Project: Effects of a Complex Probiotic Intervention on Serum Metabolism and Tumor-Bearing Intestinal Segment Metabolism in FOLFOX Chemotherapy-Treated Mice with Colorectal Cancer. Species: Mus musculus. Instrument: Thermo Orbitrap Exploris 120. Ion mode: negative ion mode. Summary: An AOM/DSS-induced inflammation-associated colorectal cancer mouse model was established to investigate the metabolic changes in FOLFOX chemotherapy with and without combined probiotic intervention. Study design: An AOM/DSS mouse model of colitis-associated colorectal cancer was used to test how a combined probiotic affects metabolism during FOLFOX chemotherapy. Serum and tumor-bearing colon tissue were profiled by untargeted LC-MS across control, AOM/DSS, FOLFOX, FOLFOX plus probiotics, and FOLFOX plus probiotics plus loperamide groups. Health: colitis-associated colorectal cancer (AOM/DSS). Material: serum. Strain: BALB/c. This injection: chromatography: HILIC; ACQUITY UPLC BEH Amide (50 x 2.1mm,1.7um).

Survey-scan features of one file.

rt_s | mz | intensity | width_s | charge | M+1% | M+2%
132 | 189.039 | 7.5e5 | 3 | - | - | -
132 | 496.303 | 4.9e5 | 3 | - | - | -
132 | 287.056 | 2.4e5 | 3 | - | - | -
132 | 169.833 | 6.7e4 | 11 | - | - | -
132 | 223.027 | 4.1e4 | 34 | - | - | -
132 | 133.050 | 3.5e4 | 7 | - | - | -
132 | 289.036 | 2.8e4 | 4 | - | - | -
132 | 161.913 | 2.0e4 | 15 | - | - | -
133 | 255.159 | 4.9e5 | 4 | 1 | 21 | -
133 | 246.991 | 4.4e5 | 3 | - | - | -
133 | 277.110 | 3.3e5 | 3 | - | - | -
133 | 257.175 | 2.7e5 | 4 | - | - | -
133 | 415.196 | 2.0e5 | 3 | - | - | -
133 | 634.333 | 1.1e5 | 3 | - | - | -
133 | 243.898 | 9.5e4 | 13 | - | - | -
133 | 237.148 | 2.2e4 | 4 | - | - | -
134 | 302.054 | 1.9e5 | 4 | - | - | -
134 | 556.323 | 1.5e5 | 4 | - | - | -
134 | 279.126 | 8.2e4 | 3 | - | - | -
134 | 232.997 | 5.7e4 | 4 | - | - | -
134 | 163.839 | 5.6e4 | 13 | - | - | -
134 | 157.011 | 5.5e4 | 5 | - | - | -
134 | 100.022 | 5.2e4 | 4 | - | - | -
134 | 144.012 | 4.4e4 | 5 | - | - | -
134 | 802.557 | 3.7e4 | 4 | - | - | -
134 | 263.112 | 3.7e5 | 2 | - | - | -
134 | 117.055 | 7.8e4 | 7 | - | - | -
134 | 165.076 | 7.2e4 | 3 | - | - | -
134 | 165.836 | 6.0e4 | 14 | - | - | -
134 | 830.588 | 2.0e4 | 4 | - | - | -
135 | 200.060 | 1.7e6 | 3 | - | - | -
135 | 215.072 | 6.9e5 | 3 | - | - | -
135 | 214.076 | 2.0e5 | 4 | - | - | -
135 | 225.926 | 1.4e5 | 12 | - | - | -
135 | 540.329 | 1.1e5 | 5 | - | - | -
135 | 284.124 | 9.7e4 | 4 | - | - | -
135 | 263.094 | 6.6e4 | 3 | - | - | -
135 | 210.949 | 6.3e4 | 13 | - | - | -
135 | 564.329 | 4.7e4 | 4 | - | - | -
135 | 167.836 | 4.3e4 | 9 | - | - | -
135 | 207.050 | 4.1e4 | 4 | - | - | -
135 | 315.162 | 3.7e4 | 5 | - | - | -
135 | 171.946 | 3.1e4 | 6 | - | - | -
135 | 182.929 | 2.6e4 | 5 | - | - | -
135 | 283.242 | 2.1e4 | 15 | - | - | -
136 | 242.077 | 8.6e5 | 4 | 1 | 10 | -
136 | 202.986 | 2.1e5 | 6 | - | - | -
136 | 127.001 | 1.8e5 | 7 | - | - | -
136 | 288.082 | 1.2e5 | 3 | - | - | -
136 | 158.118 | 1.0e5 | 4 | - | - | -
136 | 188.971 | 8.2e4 | 4 | - | - | -
136 | 278.054 | 5.6e4 | 2 | - | - | -
136 | 187.009 | 5.3e4 | 4 | - | - | -
136 | 142.975 | 4.5e4 | 7 | - | - | -
136 | 225.185 | 4.2e4 | 14 | - | - | -
136 | 119.976 | 2.8e4 | 14 | - | - | -
136 | 619.287 | 2.6e4 | 7 | - | - | -
136 | 219.018 | 2.0e4 | 3 | - | - | -
136 | 130.014 | 1.9e4 | 18 | - | - | -
137 | 306.057 | 1.3e6 | 4 | 1 | 10 | -
137 | 328.038 | 5.9e5 | 4 | 1 | 9 | -
137 | 269.065 | 3.7e5 | 3 | - | - | -
137 | 253.143 | 2.2e5 | 4 | - | - | -
137 | 344.012 | 1.4e5 | 4 | - | - | -
137 | 153.030 | 1.3e5 | 3 | - | - | -
137 | 301.020 | 9.6e4 | 4 | - | - | -
137 | 183.040 | 8.2e4 | 3 | - | - | -
137 | 610.334 | 6.4e4 | 4 | - | - | -
137 | 303.017 | 5.1e4 | 3 | - | - | -
137 | 302.098 | 5.0e4 | 4 | - | - | -
137 | 245.893 | 4.2e4 | 11 | - | - | -
137 | 265.043 | 3.7e4 | 3 | - | - | -
137 | 115.076 | 2.9e4 | 10 | - | - | -
137 | 209.154 | 2.8e4 | 7 | - | - | -
137 | 168.835 | 2.7e4 | 16 | - | - | -
137 | 259.062 | 2.5e4 | 7 | - | - | -
137 | 209.948 | 5.2e5 | 12 | - | - | -
137 | 697.354 | 1.5e5 | 4 | - | - | -
137 | 211.946 | 8.4e4 | 12 | - | - | -
137 | 249.185 | 6.8e4 | 6 | - | - | -
137 | 255.214 | 3.6e4 | 16 | - | - | -
137 | 296.078 | 3.5e4 | 3 | - | - | -
137 | 599.318 | 3.0e4 | 5 | - | - | -
137 | 279.212 | 2.3e4 | 22 | - | - | -
138 | 190.858 | 8.0e4 | 11 | - | - | -
138 | 346.140 | 6.1e4 | 3 | - | - | -
138 | 192.855 | 5.4e4 | 11 | - | - | -
138 | 222.951 | 3.8e4 | 28 | - | - | -
138 | 217.877 | 3.4e4 | 9 | - | - | -
138 | 146.958 | 2.2e4 | 16 | - | - | -
139 | 556.360 | 1.7e5 | 2 | - | - | -
139 | 357.213 | 1.5e5 | 4 | - | - | -
139 | 271.190 | 1.4e5 | 8 | 1 | 18 | -
139 | 170.832 | 4.9e4 | 12 | - | - | -
139 | 595.287 | 2.6e4 | 6 | - | - | -
140 | 307.154 | 1.7e5 | 4 | 1 | 19 | -
140 | 211.108 | 1.2e5 | 23 | - | - | -
140 | 843.657 | 1.0e5 | 2 | - | - | -
140 | 137.024 | 7.9e4 | 5 | - | - | -
140 | 263.164 | 7.6e4 | 5 | - | - | -
